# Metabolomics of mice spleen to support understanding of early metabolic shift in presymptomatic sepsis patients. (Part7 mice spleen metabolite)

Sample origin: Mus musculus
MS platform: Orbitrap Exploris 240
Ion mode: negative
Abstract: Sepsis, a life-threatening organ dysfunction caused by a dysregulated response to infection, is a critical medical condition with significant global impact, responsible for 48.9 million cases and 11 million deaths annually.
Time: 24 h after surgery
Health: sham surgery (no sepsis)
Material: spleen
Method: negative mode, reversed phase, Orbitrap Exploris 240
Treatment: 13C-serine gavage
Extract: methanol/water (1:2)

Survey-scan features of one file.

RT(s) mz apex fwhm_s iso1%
517 137.899 7.6e5 65 -
517 167.928 6.9e5 65 -
517 213.915 3.8e5 65 -
525 224.896 5.1e5 59 -
528 556.228 2.0e6 5 46
528 546.200 8.9e5 5 38
528 102.949 4.0e5 18 -
528 536.171 4.0e5 5 40
529 411.305 1.4e7 3 26
529 457.311 1.2e7 3 28
529 112.986 4.5e6 160 -
529 68.996 2.3e6 11 -
529 479.293 1.6e6 3 28
529 525.299 1.3e6 3 30
529 823.619 8.7e5 3 53
529 511.231 6.7e5 3 27
529 299.919 5.8e5 7 16
529 474.302 4.9e5 3 30
529 547.281 4.7e5 4 29
529 447.282 4.5e5 3 -
529 625.223 4.2e5 4 29
529 657.161 3.3e5 4 32
529 876.530 3.1e5 3 55
529 845.600 3.0e5 3 47
532 309.174 2.7e6 4 14
536 532.020 1.2e6 3 38
536 521.991 5.2e5 3 35
538 379.156 2.9e5 7 20
538 311.169 4.2e6 7 18
544 353.200 2.1e6 4 18
545 436.132 8.1e5 5 20
545 446.161 7.7e5 4 22
545 472.109 5.0e5 4 21
545 393.250 4.4e5 5 20
551 125.873 1.4e6 45 -
551 421.227 3.7e6 4 22
552 397.227 1.0e6 4 22
556 398.072 6.7e5 3 18
556 408.101 3.5e5 4 21
557 441.253 7.8e5 4 22
561 485.279 5.0e5 4 21
565 492.195 3.3e5 10 35
566 293.179 1.9e6 4 15
566 529.305 2.8e5 4 28
566 482.166 3.8e5 10 28
567 325.184 4.6e6 7 19
567 393.172 2.9e5 7 22
576 125.873 1.4e6 13 -
597 125.873 1.5e6 25 -
597 337.206 7.8e5 4 13
599 606.039 3.9e5 4 46
603 339.200 1.9e6 6 20
607 135.902 2.6e6 97 1
615 125.873 1.3e6 5 -
616 381.232 4.4e5 5 20
628 425.258 2.9e5 4 22
636 125.873 1.4e6 20 -
646 125.873 1.5e6 47 -
651 135.902 2.5e6 30 -
657 135.902 2.6e6 8 -
667 135.902 2.6e6 7 -
668 112.986 2.6e6 23 -
668 102.949 4.1e5 37 -
675 135.902 2.6e6 14 -
715 112.986 2.5e6 47 -
715 102.949 3.8e5 26 -
726 100.934 2.2e6 20 -
726 125.873 1.6e6 27 -
726 127.870 1.0e6 238 -
734 125.873 1.4e6 9 -
739 135.902 2.9e6 44 -
739 125.873 1.4e6 3 -
744 125.873 1.5e6 5 -
754 125.873 1.4e6 11 -
762 125.873 1.4e6 9 -
774 135.902 2.8e6 33 -
778 125.873 1.3e6 7 -
781 112.986 2.7e6 24 -
781 454.135 4.5e5 6 23
781 464.164 3.0e5 7 25
786 125.873 1.4e6 7 -
797 125.873 1.5e6 11 -
801 135.902 2.9e6 26 -
816 125.873 1.5e6 11 -
818 112.986 2.4e6 5 -
826 100.934 2.2e6 118 -
826 125.873 1.4e6 11 -
829 112.986 2.5e6 15 -
830 135.902 2.9e6 20 -
836 125.873 1.5e6 17 -
840 135.902 2.9e6 8 -
853 135.902 2.8e6 36 -
856 125.873 1.6e6 24 -
865 112.986 3.2e6 44 -
865 474.193 3.8e5 13 24
866 100.934 2.6e6 24 -
866 412.192 9.3e5 10 29
